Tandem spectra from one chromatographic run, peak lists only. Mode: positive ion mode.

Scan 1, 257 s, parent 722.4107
strong (>30%): 722.4062 720.3978
medium (5-30%): 357.1660 481.3132 344.1712 472.2458 720.4813 473.2496 343.1665 166.0864 428.2577 191.0823 183.1397 150.0898 148.0760 276.1809 284.1329 595.3569

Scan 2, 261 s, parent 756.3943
strong (>30%): 756.3925
medium (5-30%): 754.3845 344.1726 343.1726 150.0916 148.0746 303.1689 515.3108 358.1803 370.1776 462.2431 469.2497 273.1581 312.1691 468.2332 275.1829 549.2703 373.2702

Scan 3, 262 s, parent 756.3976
strong (>30%): 756.3948
medium (5-30%): 754.3663 343.1618 275.1768 303.1745 344.1746 515.2949 395.2269 595.3524 611.2878 273.1543 133.0844 428.2062 210.1086 258.1443 233.1656 456.2961 468.2366

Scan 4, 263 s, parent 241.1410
strong (>30%): 241.1401
medium (5-30%): 237.1139 210.1159 137.0960
weak (<5%): 217.0502 186.0826 225.1236 183.1407 201.0177 149.1317

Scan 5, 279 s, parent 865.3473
strong (>30%): 865.3453 397.2722
medium (5-30%): 357.2819 410.8138 329.0340 353.2347 393.2960 193.0497 232.1377 531.1494 365.2270 247.1786 863.5395 133.0876 595.3253 87.0430 280.1652 417.0774

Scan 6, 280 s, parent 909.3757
strong (>30%): 909.3715
medium (5-30%): 397.2690 398.2697 858.0410 461.2669 310.1775 583.5239 487.3000 325.1584 201.0438 233.0979 89.0623 287.1390 415.1982 435.0595 672.7601 133.0843 193.0486

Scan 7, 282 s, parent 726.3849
strong (>30%): 726.3876 724.3723 476.2197 600.2863 601.2874 602.3081
medium (5-30%): 458.2002 357.1272 449.6813 541.2822 343.1828 188.1183 286.1956 531.2510 303.1724 571.0208 190.1217 463.2074

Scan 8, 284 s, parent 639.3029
strong (>30%): 301.1534 639.3056 431.1813 302.1593 516.2305
medium (5-30%): 637.2904 428.1783 429.1617 329.1504 432.1825 401.1700 303.1352 243.1456 621.2889 503.4984 300.1189 413.1658 310.1981

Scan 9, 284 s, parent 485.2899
strong (>30%): 485.2846 467.2758 483.3114
medium (5-30%): 423.2843 145.1011 483.2238 195.1348 469.2831 253.8261 107.0873 247.1469 440.2803 176.1129 430.3098 319.1926 361.2440 364.9522 406.1354

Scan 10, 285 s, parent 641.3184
strong (>30%): 301.1533 641.3153 516.2360 639.2987
medium (5-30%): 302.1602 431.1815 517.2291 429.1683 371.1583 329.1495 229.1351 518.2336 303.1383 433.1871 328.1390 166.0826 89.0588 275.1380

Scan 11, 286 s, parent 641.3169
strong (>30%): 301.1559 641.3154 516.2333 431.1794
medium (5-30%): 517.2347 429.1680 302.1635 639.3041 413.1645 432.1870 273.1631 328.1355 430.1806 227.1201 229.1365 303.1698 638.3147 242.1444

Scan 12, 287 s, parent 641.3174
strong (>30%): 301.1551 516.2359 639.3006 641.3210
medium (5-30%): 302.1594 429.1633 431.1856 517.2366 638.2942 303.1650 257.1323 353.1559 625.3357 638.4561 305.1433 329.1457 427.2706 95.0537

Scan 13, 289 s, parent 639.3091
strong (>30%): 301.1550 639.3068 637.2851
medium (5-30%): 517.2454 431.1906 516.2407 102.0685 146.0959 328.1430 289.1573 288.1584 429.1518 637.4194 178.8461 281.1918 486.1225 188.1056 257.1362

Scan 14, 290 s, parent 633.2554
strong (>30%): 633.2527 299.1409
medium (5-30%): 427.1516 255.1143 89.0588 300.1407 302.1289 333.1463 391.1588 133.0839 301.1512 345.1026 328.1400 241.1415
weak (<5%): 137.1626 256.1172 241.0947 240.1254

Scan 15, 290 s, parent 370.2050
strong (>30%): 370.2068
medium (5-30%): 189.1635 132.0078 368.2534 163.1109 310.1756 206.1940 193.0865 338.1091 191.1012 178.0843 320.1941 324.2005 91.0524 129.0506 253.1984 105.0436 307.7179

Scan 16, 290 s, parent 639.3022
strong (>30%): 639.3027 301.1550 429.1652 637.2877
medium (5-30%): 329.1496 431.1782 430.1591 517.2413 302.1584 124.0877 273.1616 303.1288 243.1485 209.1316 288.1463 328.1309 401.1753 516.2365

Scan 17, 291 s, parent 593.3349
strong (>30%): 303.1712 593.3275 180.1021 304.1736
medium (5-30%): 468.2530 591.3811 343.1652 344.1743 591.3115 469.2537 470.2607 164.0717 124.0760
weak (<5%): 304.1440 305.1652 466.2409 491.3474 282.2243

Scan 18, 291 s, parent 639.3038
strong (>30%): 301.1550 639.3019 431.1748 637.2828 429.1624
medium (5-30%): 179.1186 255.1410 618.3988 636.3125 259.1468 249.0816 516.2578 289.1569 413.1744 453.2085 576.2693 281.8279 214.1331

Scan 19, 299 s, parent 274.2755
strong (>30%): 274.2718
medium (5-30%): 256.2601 141.1783 257.2773 244.1329 265.1475 251.2075 207.0111 179.1453 200.1979 201.0720 209.1360 255.0714 255.1323 197.0533 197.1304 230.1388 240.1453

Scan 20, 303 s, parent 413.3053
strong (>30%): 413.3016
medium (5-30%): 411.2593 147.1167 131.0866 411.3036 227.1806 316.9965 319.2205 271.2244 159.1178 395.2361 213.1610
weak (<5%): 162.0211 337.2339 395.3246 105.0727 227.1448 357.2758

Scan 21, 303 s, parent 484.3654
strong (>30%): 413.3053 484.3593 431.3183 482.3564
medium (5-30%): 414.3069 429.2935 383.2935 145.1024 171.1197 177.1668 149.0975 432.3141 411.2947 481.3448 222.1491 430.3085 177.1047 273.1939

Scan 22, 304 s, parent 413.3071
strong (>30%): 413.3018 397.3156
medium (5-30%): 411.3120 145.1037 367.3015 411.2312 255.2014 411.2601 351.3054 368.3100 303.1931 239.1431 271.2267 324.2057 181.1232 189.1179 402.1815 153.0900

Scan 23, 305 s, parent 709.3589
strong (>30%): 459.1918 709.3601 584.2706
medium (5-30%): 458.1850 707.3422 586.2908 461.2050 441.1812 585.2781 460.1960 457.1842 399.1742 582.2562 400.1751 443.1966 587.3087 442.1864 431.1974

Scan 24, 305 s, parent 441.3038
strong (>30%): 441.3021
medium (5-30%): 159.1223 270.2039 423.3066 191.1057 196.1168 78.0428 143.0860 439.3509 153.1246 439.2380 177.1616 221.1869 426.3044 403.2455 334.1694 357.1455 328.1976

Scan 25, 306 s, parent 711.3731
strong (>30%): 459.1947 709.3621 711.3725 461.2002 586.2903 460.1930 584.2767 458.1805
medium (5-30%): 401.1866 399.1721 587.3003 431.1913 708.3516 462.2095 585.2816 441.1885 566.2670 385.1484

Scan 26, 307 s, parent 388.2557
strong (>30%): 369.2422 323.2373 351.2323
medium (5-30%): 145.1011 324.2452 370.2426 197.1314 253.1950 223.1454 352.2312 183.1166 211.1584 169.1028 243.1339 199.1442 333.2178 353.2483 325.2506

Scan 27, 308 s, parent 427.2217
strong (>30%): 408.2075 409.2113
medium (5-30%): 427.2204 308.1761 317.1527 217.1210 251.1559 226.0975
weak (<5%): 410.2150 309.1768 318.1548 126.0667 424.3156 263.1660

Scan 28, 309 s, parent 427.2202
strong (>30%): 408.2078 409.2107
medium (5-30%): 427.2210 308.1757 317.1508 226.0994 254.2500 217.1210
weak (<5%): 251.1572 410.2156 309.1760 318.1550 425.2085 252.1568

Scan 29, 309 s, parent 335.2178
strong (>30%): 335.2224
medium (5-30%): 333.1967 222.0529 315.1021 274.2350 136.0543 269.1778 315.2047
weak (<5%): 191.0975 288.2128 226.0907 287.1680 121.0948 315.1644 149.0900 211.0998 146.0496 307.2089

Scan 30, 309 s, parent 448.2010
strong (>30%): 448.2027
medium (5-30%): 411.2893 445.2360 410.2794 446.2548 260.1756 175.9290 133.0864 164.0790 415.3197 238.0997 283.1751 329.1494 446.3159 99.0771 138.9313 144.0890 144.1042

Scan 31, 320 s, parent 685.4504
strong (>30%): 355.2617 356.2678 374.2778 373.2762
medium (5-30%): 124.0777 161.1295 337.2489 411.2613 227.1827 254.2498 357.1344 338.2374 586.9135 121.1016 666.5090 199.1416 351.2205 423.1533

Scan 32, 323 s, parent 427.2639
strong (>30%): 285.2423
medium (5-30%): 286.2458 408.2539 365.2080 254.2467 427.2653 409.2603
weak (<5%): 216.0590 287.2442 81.0682 155.0097

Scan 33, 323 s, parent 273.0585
strong (>30%): 273.0594
medium (5-30%): 254.2417 177.0205
weak (<5%): 179.0220 191.1705 230.1313 253.2598 246.2421 197.0659 271.2119 190.9649 140.1336 100.0756 79.0566 212.1932 256.9082 128.1094 170.0550

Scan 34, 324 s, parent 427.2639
strong (>30%): 285.2429
medium (5-30%): 286.2456 254.2475 365.2212 408.2462 95.0844 425.3268 207.1462 123.1143 389.2699 318.2745 383.3266 409.2539 89.0594 247.1736 295.2256 366.2191 213.1622

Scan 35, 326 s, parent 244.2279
strong (>30%): 244.2285
medium (5-30%): 202.2202 227.1988 132.8460 183.1703 153.1272 242.2894 146.0941 228.1412 145.0985 227.2194
weak (<5%): 119.0823 226.2059

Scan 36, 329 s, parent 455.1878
strong (>30%): 160.0429 416.2329
medium (5-30%): 335.1035 309.1612 161.0461 217.0664 417.2353 220.0443 114.0363 176.0721 312.2673
weak (<5%): 311.2615 91.0545 134.0957 241.1699 310.1643 289.1351 336.1108

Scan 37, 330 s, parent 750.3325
strong (>30%): 416.2322 309.1611 417.2412 750.3278
medium (5-30%): 591.2936 357.1489 592.2855 413.2386 437.1852 747.4297 264.8154 358.1479 536.7874 748.4534 173.1551 387.2580 441.2834 740.3383

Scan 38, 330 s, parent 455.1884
strong (>30%): 160.0426 416.2313
medium (5-30%): 335.1057 217.0641 309.1586 417.2383 114.0386 220.0406 241.1723 161.0469 176.0703 91.0530 162.0400 310.1648 134.0955 282.2784
weak (<5%): 311.2596 116.0706

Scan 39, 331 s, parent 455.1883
strong (>30%): 160.0435 416.2323
medium (5-30%): 309.1608 217.0633 335.1084 220.0426 176.0754 417.2302 282.2778 114.0373 241.1711 91.0529 311.2568 134.0981 310.1601 161.0448
weak (<5%): 266.1158 162.0373

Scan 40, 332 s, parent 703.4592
strong (>30%): 355.2615 373.2714 374.2750 356.2661
medium (5-30%): 337.2546 316.2865 357.2860 225.1656 371.1620 317.2901 357.2514 581.2540 211.1480 375.2787 413.2592 459.1017 171.1221 295.2173

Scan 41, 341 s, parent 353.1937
strong (>30%): 353.1967
medium (5-30%): 293.1736 95.0854 291.1957 121.0951 81.0688
weak (<5%): 351.2166 333.7293 331.3099 183.0978 144.9575 75.0246 147.1224 152.1578 334.2820 351.1003 157.1001 184.1228

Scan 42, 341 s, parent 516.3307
strong (>30%): 470.3264 516.3323
medium (5-30%): 471.3309 514.3987 428.2658 415.2659 472.3394 414.2626 200.1400
weak (<5%): 133.1004 145.1006 253.0962 325.2722 513.3107 440.3644 443.1905 214.1650 188.1511

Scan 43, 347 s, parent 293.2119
strong (>30%): 293.2131
medium (5-30%): 81.0710 249.1783 151.1476 151.1097 203.1071 79.0515 119.0486 247.2074 161.0949 257.2138 220.1887 181.1270 251.1115 216.0896 291.1937 95.0879 189.1013

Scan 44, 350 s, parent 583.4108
strong (>30%): 458.3257 583.4116
medium (5-30%): 459.3297 581.3986 440.3144 313.2758 581.2922 438.2924 441.3235 532.2995 176.0907 460.3404 378.3145 396.3265
weak (<5%): 568.3424 397.3235 461.2502 422.3088

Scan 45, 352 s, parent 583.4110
strong (>30%): 583.4108 458.3283
medium (5-30%): 459.3304 440.3159 313.2739 532.3019 126.0907 460.3328 158.0813 581.2941
weak (<5%): 581.4039 396.3224 567.4000 227.1829 422.3109 550.3193 521.4116 565.3987

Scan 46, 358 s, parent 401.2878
strong (>30%): 401.2880
medium (5-30%): 282.2801
weak (<5%): 283.2801 296.2932 399.2690 399.3591 284.2914 145.1041 399.2347 399.3318

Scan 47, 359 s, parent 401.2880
strong (>30%): 401.2876
medium (5-30%): 282.2795
weak (<5%): 283.2837 296.2958 399.3361 115.0864 399.2737 133.0659

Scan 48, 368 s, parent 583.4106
strong (>30%): 583.4075 458.3280
medium (5-30%): 459.3267 396.3238 440.3122 581.3620 581.4266 133.0864 581.0089 221.1414 146.0935 247.2049 177.1122 580.3810 247.1673 503.3945 523.2999 522.4169

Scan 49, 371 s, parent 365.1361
strong (>30%): 365.1333
medium (5-30%): 178.1341 113.0607 131.0842 229.1794 125.0938 123.1152 133.0989 257.2208 221.1187 320.2507 329.2612 156.0770 347.2545 349.2621 195.1595 211.0390 347.3454

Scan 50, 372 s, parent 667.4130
strong (>30%): 89.0595 667.4097 133.0855 665.4315 177.1093 221.1419 124.0814 665.7559
medium (5-30%): 188.1075 247.2068 291.2332 451.2342 660.0830 127.1473 254.1444 311.2025 407.2017 87.0460

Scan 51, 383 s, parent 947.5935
strong (>30%): 947.5903
medium (5-30%): 943.6396 944.6447
weak (<5%): 133.0856 945.6421 861.4764 247.2050 177.1104 802.4636 391.2564 165.1008 862.5094 479.2509 945.5299 398.2573 507.2882 885.4716 944.0782

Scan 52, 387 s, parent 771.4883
strong (>30%): 771.4854 397.2718
medium (5-30%): 398.2760 395.2560
weak (<5%): 767.5295 768.9880 396.2568 133.0834 89.0594 768.5189 769.4871 399.2689 357.2802 685.3747

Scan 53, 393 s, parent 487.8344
strong (>30%): 89.0594 133.0866 479.3167 188.1038 487.8327
medium (5-30%): 395.7289 254.1414 177.1099 485.3411 395.2257 210.1175 316.2319 232.1320 294.7108 359.2047 265.1666 486.3062 87.0465

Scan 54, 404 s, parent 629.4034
strong (>30%): 629.4014 627.4185 133.0873 626.9230
medium (5-30%): 618.9174 89.0593 626.4254 626.4723 609.4156 85.1027 374.2657 626.3745 329.2420 265.1638 627.1192 533.3935 618.3802 139.1104

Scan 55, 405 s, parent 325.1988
strong (>30%): 325.1994
medium (5-30%): 77.0043 141.1243 316.7139 98.9849 310.3094 239.2393 85.0999 295.8936 305.2562 207.2080 196.2117 323.2511 187.1462 99.0817 114.0904 193.1972 189.0020

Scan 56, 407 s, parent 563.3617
strong (>30%): 563.3597
medium (5-30%): 424.3255 560.8765 561.3883 442.3324 89.0606 552.8739 133.0849 444.3470 177.1102 560.4039 552.3672 333.1903 221.1378
weak (<5%): 124.0803 543.4044 323.2353 430.3327

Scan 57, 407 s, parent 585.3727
strong (>30%): 585.3735
medium (5-30%): 583.3965 582.3304 582.8953 583.3279 133.0872 574.3869 177.1116 89.0587 210.1219 402.2659
weak (<5%): 483.2833 188.1080 265.1658 403.2693 289.1776 232.1304 462.2928

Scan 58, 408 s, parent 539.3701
strong (>30%): 89.0590 133.0865 177.1109
medium (5-30%): 530.8603 530.3474 531.3558 539.3696 439.2569 227.2344 309.1911 323.2332 440.2619 124.0798 528.8820 85.1024 254.1376 232.1289 188.1011

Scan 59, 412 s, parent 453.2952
strong (>30%): 453.2948
medium (5-30%): 89.0592 133.0866 177.1129 351.2011 188.1013 102.0677 351.7045
weak (<5%): 144.0793 166.0917 442.3040 85.0994 210.1155 279.7066 442.8077 227.2417 393.2065 232.1373

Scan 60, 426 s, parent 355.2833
strong (>30%): 355.2814
medium (5-30%): 331.3039 332.3062
weak (<5%): 201.1637 237.1450 295.2883 243.2068 159.1034 199.1506 147.1176 134.9745 271.2532 287.8592 331.2514 75.0268 77.0052 147.0865 169.1414

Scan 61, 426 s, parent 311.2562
strong (>30%): 311.2561
medium (5-30%): 309.2826 296.3116 90.0620 309.2227 153.1251 95.0855 84.0812 294.2914 291.1938
weak (<5%): 249.1823 254.2784 296.2929 175.1158 257.2346

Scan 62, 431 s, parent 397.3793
strong (>30%): 397.3812 159.1488
medium (5-30%): 324.3260 395.3635 341.3586 89.0612 233.1728 133.0830 382.3343 93.0703 119.0907 134.0910 350.3175 380.3339 395.3003 379.3095 126.1115 361.3189

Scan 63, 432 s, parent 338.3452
strong (>30%): 338.3437
medium (5-30%): 109.0998 121.1000 303.3116 116.1033 163.1479 156.1366 179.1801 101.0690 321.2685 279.1136 254.2820 212.2021 320.3009 166.0875 321.3132 135.1145 296.1349

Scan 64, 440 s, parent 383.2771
strong (>30%): 383.2758
medium (5-30%): 338.3434 381.3203 337.3313 142.9490
weak (<5%): 368.3811 321.2092 381.2576 161.1288 166.0847 145.0933 187.1182 343.1053 144.0696 147.0473 157.0321 109.0993 174.1071

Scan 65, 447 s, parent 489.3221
strong (>30%): 489.3224
medium (5-30%): 373.2102 487.3265 133.0860 89.0610 478.3167 293.2236
weak (<5%): 333.1939 144.0691 232.1271 188.1013 473.3696 421.2294 421.2528 453.3346 457.3182 481.2605 111.0725

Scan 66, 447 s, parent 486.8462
strong (>30%): 478.8361 484.3774 89.0606 188.1070 133.0842 478.3372 254.1423 373.7114 377.2111 177.1118 486.8505 485.3264 276.1531 265.1696 255.1537 337.2452 249.1649 145.0798

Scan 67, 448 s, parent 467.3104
strong (>30%): 467.3108
medium (5-30%): 456.3169 89.0580 133.0866
weak (<5%): 351.2015 188.1049 232.1247 254.1428 85.1031 188.0702 205.0950 456.8031 177.1144 449.3828 99.0817 464.5466 465.2565 119.0906

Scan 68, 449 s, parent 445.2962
strong (>30%): 445.2955
medium (5-30%): 165.0897 89.0599 166.0961 149.0970 427.3599
weak (<5%): 133.0904 155.0962 429.3474 309.1915 340.2107 177.1136 221.1386 353.2210 329.1827 299.2965 150.9831 164.0795

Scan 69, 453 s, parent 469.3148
strong (>30%): 469.3140
weak (<5%): 81.0655 466.3819 411.3102 467.3411 189.0902 119.0859 205.0706 340.7037 466.4770 109.0983 123.1142 86.0945 467.5135 467.1598 239.1454 467.4111 231.2073

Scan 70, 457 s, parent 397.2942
strong (>30%): 397.2927
medium (5-30%): 395.2715 137.0602
weak (<5%): 281.2874 395.4023 177.1633 107.0552 175.1490 242.2833 377.3193 275.2095 179.0893 79.0445 149.1308 222.1377 395.2105 381.3068 394.7456

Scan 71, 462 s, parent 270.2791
strong (>30%): 270.2807
medium (5-30%): 85.1001
weak (<5%): 247.1269 234.8930 106.0419 100.0709 207.1094 139.1098

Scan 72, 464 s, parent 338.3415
strong (>30%): 321.3244 234.2817 336.2944 182.8512 129.0916 184.1754 109.1000 111.0827 215.0789 308.3326 336.2671 254.2058 114.0919 116.1055 184.0779 219.2098 266.2498 336.3244

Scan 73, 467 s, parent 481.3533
strong (>30%): 481.3539
medium (5-30%): 101.0728 479.3311 463.4305 319.1980 319.2529 83.0832 98.9848 165.0526 444.5040 144.1041 387.3871 281.7986 307.3114 462.3071 311.2760 332.1859 438.4073

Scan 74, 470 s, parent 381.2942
strong (>30%): 381.2982
medium (5-30%): 361.3035 98.9858 338.3583 329.3341 340.4174 275.2774 113.1382 167.0784 109.1041 308.3304 143.0807 187.1499 157.0978 237.1673 361.2694 362.2617 124.0747

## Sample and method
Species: Homo sapiens
Instrument: maXis
Study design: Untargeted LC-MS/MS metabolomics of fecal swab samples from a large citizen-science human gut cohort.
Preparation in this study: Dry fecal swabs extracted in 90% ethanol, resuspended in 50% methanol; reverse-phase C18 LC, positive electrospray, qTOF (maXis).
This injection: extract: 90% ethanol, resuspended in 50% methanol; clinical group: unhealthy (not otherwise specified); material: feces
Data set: AmericanGut3K dataset
Keywords: Fecal
